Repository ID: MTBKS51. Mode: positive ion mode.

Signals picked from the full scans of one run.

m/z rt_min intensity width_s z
570.584 16.26 4.5e1 6 -
804.617 16.26 4.1e1 4 -
351.266 16.26 4.0e1 3 -
611.621 16.26 4.0e1 6 -
195.121 16.26 3.3e1 17 -
435.360 16.27 1.5e2 66 -
495.445 16.27 1.3e2 5 -
476.406 16.27 8.0e1 4 -
460.364 16.27 7.2e1 4 -
354.284 16.27 7.1e1 16 -
498.499 16.27 7.0e1 21 -
341.274 16.27 4.2e1 12 -
215.126 16.27 3.3e1 7 -
498.395 16.28 1.5e2 9 -
569.468 16.28 1.3e2 18 -
599.508 16.28 1.3e2 5 -
546.490 16.28 1.2e2 5 -
425.366 16.28 9.9e1 4 -
681.579 16.28 8.2e1 6 -
668.579 16.28 6.8e1 5 -
412.374 16.28 5.6e1 7 -
509.463 16.29 1.5e2 24 -
606.578 16.29 1.4e2 4 -
532.466 16.29 1.3e2 3 -
466.412 16.29 1.2e2 16 -
464.397 16.29 9.8e1 3 -
671.562 16.29 9.8e1 12 -
539.432 16.29 8.5e1 8 -
397.342 16.29 7.1e1 6 -
701.565 16.29 6.5e1 6 -
690.666 16.29 6.5e1 8 -
349.283 16.29 6.2e1 11 -
663.468 16.29 6.0e1 6 -
387.274 16.29 4.3e1 15 -
574.508 16.29 1.3e2 7 -
452.394 16.29 1.3e2 33 -
544.461 16.29 9.5e1 7 -
626.527 16.29 9.0e1 4 -
488.401 16.29 7.8e1 7 -
673.571 16.29 7.8e1 3 -
470.453 16.29 6.9e1 6 -
412.365 16.29 6.3e1 4 -
643.211 16.29 5.4e1 3 -
420.350 16.29 4.5e1 6 -
513.408 16.30 1.5e2 5 1
538.524 16.30 1.5e2 6 -
607.547 16.30 1.4e2 4 -
558.477 16.30 1.1e2 15 -
512.498 16.30 8.5e1 4 -
642.207 16.30 8.2e1 5 3
610.622 16.30 7.4e1 8 -
486.384 16.30 6.8e1 8 -
371.098 16.30 5.9e1 3 -
453.402 16.31 1.4e2 12 -
583.493 16.31 1.3e2 6 -
629.186 16.31 1.0e2 5 -
669.556 16.31 7.3e1 8 -
674.640 16.31 7.3e1 4 -
705.530 16.31 5.7e1 4 -
369.313 16.31 4.3e1 4 -
590.551 16.32 1.3e2 5 -
546.482 16.32 1.2e2 5 -
554.551 16.32 1.2e2 22 -
702.539 16.32 1.2e2 21 -
421.347 16.32 1.2e2 50 -
582.581 16.32 9.8e1 5 -
540.438 16.32 8.5e1 7 -
669.543 16.32 7.6e1 4 -
500.407 16.32 7.2e1 7 -
407.334 16.32 6.6e1 14 -
666.687 16.32 4.7e1 9 -
542.434 16.33 1.5e2 36 -
534.481 16.33 1.4e2 9 -
425.371 16.33 1.3e2 19 -
469.352 16.33 8.6e1 4 -
419.331 16.33 8.3e1 11 -
313.233 16.33 6.2e1 26 -
100.507 16.33 3.6e1 4 -
591.515 16.34 1.5e2 3 -
512.415 16.34 1.4e2 4 -
605.535 16.34 1.3e2 11 -
594.586 16.34 1.2e2 4 -
411.357 16.34 1.1e2 22 -
480.430 16.34 1.1e2 8 -
625.530 16.34 1.1e2 5 -
377.292 16.34 1.1e2 23 -
504.427 16.34 1.1e2 17 -
686.577 16.34 1.0e2 3 -
516.426 16.34 9.6e1 19 -
696.605 16.34 6.9e1 3 -
683.553 16.34 6.4e1 6 -
644.488 16.34 6.3e1 6 -
363.278 16.34 5.7e1 3 -
681.560 16.34 5.4e1 3 -
229.140 16.34 3.3e1 5 -
508.463 16.35 1.5e2 12 -
587.484 16.35 1.4e2 4 -
604.559 16.35 1.2e2 6 -
518.444 16.35 1.1e2 10 -
640.560 16.35 1.0e2 6 -
476.400 16.35 8.7e1 7 -
638.644 16.35 7.2e1 3 -
469.441 16.35 6.6e1 2 -
699.592 16.35 6.5e1 3 -
710.606 16.35 6.4e1 12 -
381.312 16.35 5.2e1 7 -
603.519 16.35 1.5e2 7 -
600.490 16.35 1.5e2 4 -
466.403 16.35 1.2e2 2 -
506.452 16.35 1.1e2 11 -
655.534 16.35 9.7e1 7 -
462.389 16.35 9.4e1 13 -
644.595 16.35 9.1e1 6 -
429.308 16.35 7.5e1 5 -
662.645 16.35 7.4e1 5 -
483.371 16.35 7.1e1 6 -
711.600 16.35 6.7e1 10 -
413.372 16.35 6.0e1 7 -
610.183 16.35 4.9e1 16 -
592.570 16.36 1.5e2 8 -
560.496 16.36 1.2e2 18 -
574.521 16.36 1.1e2 6 -
367.302 16.36 9.4e1 47 -
273.166 16.36 8.2e1 8 -
746.555 16.36 7.9e1 5 -
526.533 16.36 7.3e1 4 -
713.590 16.36 7.2e1 4 -
102.090 16.36 6.3e1 24 -
697.586 16.36 5.7e1 5 -
727.583 16.36 4.8e1 3 -
395.343 16.36 4.7e1 7 -
484.483 16.36 4.2e1 5 -
398.354 16.36 3.9e1 5 -
597.612 16.36 3.7e1 4 -
576.538 16.37 1.4e2 4 -
523.476 16.37 1.4e2 7 -
513.415 16.37 1.3e2 7 -
628.527 16.37 1.3e2 11 -
631.524 16.37 1.2e2 3 -
561.495 16.37 1.2e2 8 -
606.282 16.37 1.0e2 4 -
712.614 16.37 8.3e1 7 -
469.433 16.37 8.2e1 6 -
699.583 16.37 7.9e1 3 -
964.717 16.37 7.4e1 6 1
673.552 16.37 6.9e1 6 -
355.296 16.37 6.8e1 4 -
922.686 16.37 3.8e1 7 -
941.616 16.37 3.7e1 4 -
607.545 16.38 1.4e2 4 -
439.383 16.38 1.1e2 13 -
582.591 16.38 9.6e1 10 -
367.307 16.38 7.7e1 5 -
426.384 16.38 7.3e1 6 -
725.616 16.38 5.8e1 2 -
705.545 16.38 5.4e1 5 -
723.607 16.38 5.1e1 3 -
719.555 16.38 4.3e1 5 -
680.698 16.38 3.5e1 3 -
590.540 16.39 1.5e2 5 -
438.381 16.39 1.4e2 25 -
920.689 16.39 1.3e2 9 -
621.554 16.39 1.2e2 5 -
568.472 16.39 9.0e1 7 -
354.286 16.39 7.2e1 12 -
291.254 16.39 4.6e1 4 -
922.700 16.39 4.4e1 5 -
413.278 16.39 4.3e1 8 -
396.335 16.40 1.4e2 15 -
481.433 16.40 1.3e2 11 -
424.369 16.40 1.3e2 5 -
616.465 16.40 1.1e2 4 -
632.595 16.40 1.1e2 14 -
450.389 16.40 1.1e2 9 -
646.612 16.40 9.5e1 6 -
394.338 16.40 7.1e1 28 -
533.363 16.40 5.8e1 9 -
522.479 16.40 1.3e2 4 -
516.432 16.40 7.8e1 5 -
526.523 16.40 7.5e1 5 -
469.353 16.40 7.1e1 7 -
926.624 16.40 5.6e1 3 -
890.680 16.40 4.7e1 3 -
444.340 16.40 4.6e1 3 -
519.454 16.41 1.5e2 8 -
487.382 16.41 1.4e2 5 -
623.545 16.41 1.3e2 8 -
925.654 16.41 9.3e1 6 -
497.467 16.41 9.1e1 14 -
397.333 16.41 8.5e1 41 -
921.696 16.41 7.5e1 7 -
500.401 16.41 7.3e1 13 -
389.285 16.41 6.6e1 20 -
674.629 16.41 6.4e1 5 -
365.287 16.41 6.0e1 11 -
402.295 16.41 5.1e1 7 -
405.313 16.41 4.8e1 7 -
688.667 16.41 4.6e1 5 -
496.443 16.42 1.6e2 8 -
557.455 16.42 1.5e2 28 -
